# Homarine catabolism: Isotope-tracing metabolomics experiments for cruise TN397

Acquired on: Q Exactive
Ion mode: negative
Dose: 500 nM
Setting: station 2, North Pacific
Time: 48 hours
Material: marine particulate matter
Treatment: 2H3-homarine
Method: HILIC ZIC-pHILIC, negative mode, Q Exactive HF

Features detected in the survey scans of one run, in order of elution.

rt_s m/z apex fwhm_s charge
930 81.0446 3.3e5 16 -
930 76.9868 3.2e5 5 -
930 122.0349 3.0e5 4 -
930 148.0508 2.9e5 7 -
930 66.0085 2.8e5 17 -
930 110.0349 2.8e5 6 -
930 121.0509 2.6e5 7 -
930 107.0240 2.5e5 8 -
930 90.0086 2.5e5 6 -
930 108.0192 2.1e5 6 -
930 150.0664 2.0e5 6 -
930 99.0189 2.0e5 47 -
930 93.0082 1.9e5 6 -
930 125.0346 1.5e5 6 -
930 149.0459 1.4e5 5 -
930 69.0082 1.2e5 25 -
930 84.0191 1.2e5 16 -
930 198.0781 1.1e5 8 -
930 172.0622 9.7e4 7 -
930 166.0615 8.1e4 6 -
930 139.0504 6.6e4 6 -
930 120.0192 6.4e4 25 -
930 82.9598 5.8e4 29 -
930 126.0298 5.0e4 9 -
930 116.0343 5.0e4 39 -
931 173.0085 1.1e5 10 -
931 61.0271 7.9e4 24 -
932 61.0012 2.7e5 6 -
932 176.9320 5.9e4 49 -
932 61.0368 5.5e4 7 -
932 146.0352 5.3e4 11 -
932 228.0697 5.2e4 69 -
934 214.0803 7.6e4 24 -
935 117.0182 1.5e5 14 -
937 61.0171 4.8e5 5 -
939 118.0400 2.0e5 25 -
940 175.0242 2.6e5 9 -
940 117.0181 1.0e5 7 -
940 210.9079 6.5e4 24 -
942 122.0347 2.7e5 6 -
942 108.0192 1.2e5 12 -
942 76.0028 8.8e4 10 -
942 146.0714 8.4e4 31 -
942 110.0430 7.3e4 12 -
942 134.0714 7.0e4 13 -
942 140.0456 6.5e4 11 -
942 160.0620 5.8e4 12 -
942 61.0368 5.1e4 7 -
942 135.0554 5.0e4 16 -
944 239.8713 8.6e4 13 -
944 61.0043 6.3e4 21 -
944 159.8931 5.2e4 11 -
945 132.0557 5.2e5 12 -
945 145.0511 3.3e5 12 -
945 131.0354 2.9e5 9 -
945 163.0618 2.3e5 9 -
945 133.0510 2.0e5 14 -
945 171.0669 2.0e5 9 -
945 107.0433 1.9e5 9 -
945 159.0668 1.8e5 9 -
945 157.0511 1.7e5 13 -
945 147.0667 1.3e5 8 -
945 234.8721 1.1e5 15 -
945 89.0133 9.8e4 12 -
945 173.0460 7.6e4 9 -
945 166.0615 5.9e4 14 -
945 133.0397 5.4e4 22 -
945 164.0458 5.3e4 15 -
945 236.8703 7.0e4 14 -
946 116.9274 5.1e5 13 -
946 238.8700 1.3e5 17 -
946 162.8926 8.3e4 13 -
947 136.0507 2.8e5 8 -
947 122.0349 2.5e5 5 -
947 76.9868 2.0e5 5 -
947 61.0021 1.4e5 7 -
947 161.0460 7.6e4 16 -
947 156.8940 6.9e4 13 -
947 190.0729 6.6e4 21 -
947 160.8919 6.5e4 11 -
947 119.0604 6.1e4 18 -
948 240.8708 1.8e5 17 -
949 91.0290 3.9e5 6 -
949 237.8709 1.2e5 19 -
949 242.8728 6.7e4 15 -
950 61.0268 6.6e4 9 -
951 134.8937 9.2e4 16 -
956 172.9572 7.3e4 80 -
957 132.0557 3.3e5 9 -
957 120.0557 1.8e5 11 -
958 61.0268 6.2e4 11 -
959 214.0814 8.1e4 9 -
960 122.0349 2.2e5 9 -
961 148.0508 1.7e5 9 -
961 133.0509 1.3e5 6 -
961 162.0666 7.8e4 9 -
963 65.0133 5.1e5 8 -
963 68.0129 4.5e5 8 -
963 136.0506 2.6e5 7 -
963 130.0400 1.3e5 7 -
963 175.0618 9.3e4 9 -
963 189.0777 6.7e4 9 -
963 173.0825 5.1e4 10 -
964 61.0045 6.3e4 9 -
970 61.0174 5.6e5 7 -
971 214.0810 8.4e4 43 -
972 82.0287 5.3e5 25 -
972 126.0298 5.1e4 4 -
973 82.0399 5.8e5 9 -
973 136.0507 5.2e5 19 1
973 134.0350 4.8e5 24 -
973 130.0400 3.7e5 12 -
973 61.0015 3.1e5 13 -
973 61.0359 8.8e4 29 -
973 61.0367 8.6e4 21 -
973 80.0242 5.8e4 4 -
973 241.0844 5.0e4 7 -
973 132.0387 5.0e4 6 -
974 122.0349 5.1e5 24 -
974 61.0271 8.0e4 16 -
974 135.0191 5.0e4 7 -
975 105.0447 4.7e5 20 -
975 137.0347 1.7e5 20 -
976 132.0193 6.8e4 17 -
976 205.0727 5.7e4 7 -
976 243.0997 5.5e4 7 -
976 162.0300 5.0e4 7 -
977 61.0430 5.5e4 34 -
978 148.0620 6.4e4 9 -
978 85.0031 5.7e4 12 -
978 122.0713 5.6e4 18 -
979 138.0187 9.9e4 85 -
979 176.0459 5.7e4 22 -
981 143.1069 1.6e5 157 -
983 213.0895 5.2e4 8 -
984 82.0399 4.7e5 9 -
984 93.0276 5.4e4 9 -
984 80.0242 5.1e4 13 -
985 124.0506 3.2e5 27 -
986 61.0271 6.8e4 16 -
989 61.0044 6.1e4 10 -
991 228.0697 5.5e4 46 -
991 126.0186 5.2e4 19 -
993 68.0242 5.6e4 11 -
994 112.0142 7.5e4 13 -
994 113.0233 5.1e4 7 -
995 170.0465 5.4e4 8 -
996 61.0171 4.5e5 6 -
996 149.9618 5.4e4 7 -
997 115.0138 7.0e4 37 -
997 149.0541 6.9e4 28 -
997 139.0615 5.4e4 29 -
998 94.0287 1.9e5 47 -
998 108.0556 1.5e5 20 -
999 162.0778 8.7e4 34 -
999 129.0296 8.5e4 62 -
999 143.0354 7.8e4 42 -
999 114.9330 6.9e4 29 -
999 61.0364 6.7e4 14 -
999 211.0734 5.8e4 9 -
999 115.0026 5.6e4 68 -
999 93.0195 5.2e4 13 -
1000 124.0506 4.1e5 6 -
1001 95.0239 5.7e5 20 -
1001 69.0082 3.1e5 47 -
1001 132.0193 7.6e4 47 -
1002 105.0447 5.5e5 16 -
1002 113.0346 1.8e5 47 -
1002 80.9157 1.2e5 65 -
1002 119.0604 1.2e5 19 -
1002 193.0726 1.1e5 7 -
1002 188.0573 9.2e4 41 -
1002 205.0728 7.6e4 43 -
1002 148.0620 7.3e4 39 -
1002 92.0129 5.6e4 27 -
1002 155.0453 5.4e4 24 -
1003 121.0509 5.1e5 42 -
1003 152.0457 1.7e5 42 -
1003 135.0554 1.6e5 42 -
1003 61.0269 1.0e5 20 -
1003 199.0734 7.6e4 28 -
1003 185.0462 5.0e4 37 -
1005 96.0556 2.2e5 47 -
1005 96.0080 1.4e5 47 -
1005 137.0459 1.1e5 41 -
1005 93.0276 6.3e4 36 -
1005 232.0839 5.2e4 20 -
1006 124.0506 4.0e5 9 -
1006 79.0290 1.2e5 42 -
1006 176.0459 7.2e4 37 -
1006 172.0702 5.9e4 13 -
1006 229.0842 5.3e4 8 -
1006 132.0386 5.0e4 9 -
1007 147.0303 8.2e4 40 -
1007 121.0590 5.0e4 50 -
1007 94.0399 7.9e4 13 -
1008 118.0400 4.9e5 34 -
1008 108.0556 1.8e5 30 -
1008 117.0447 8.6e4 14 -
1008 241.0845 7.6e4 20 -
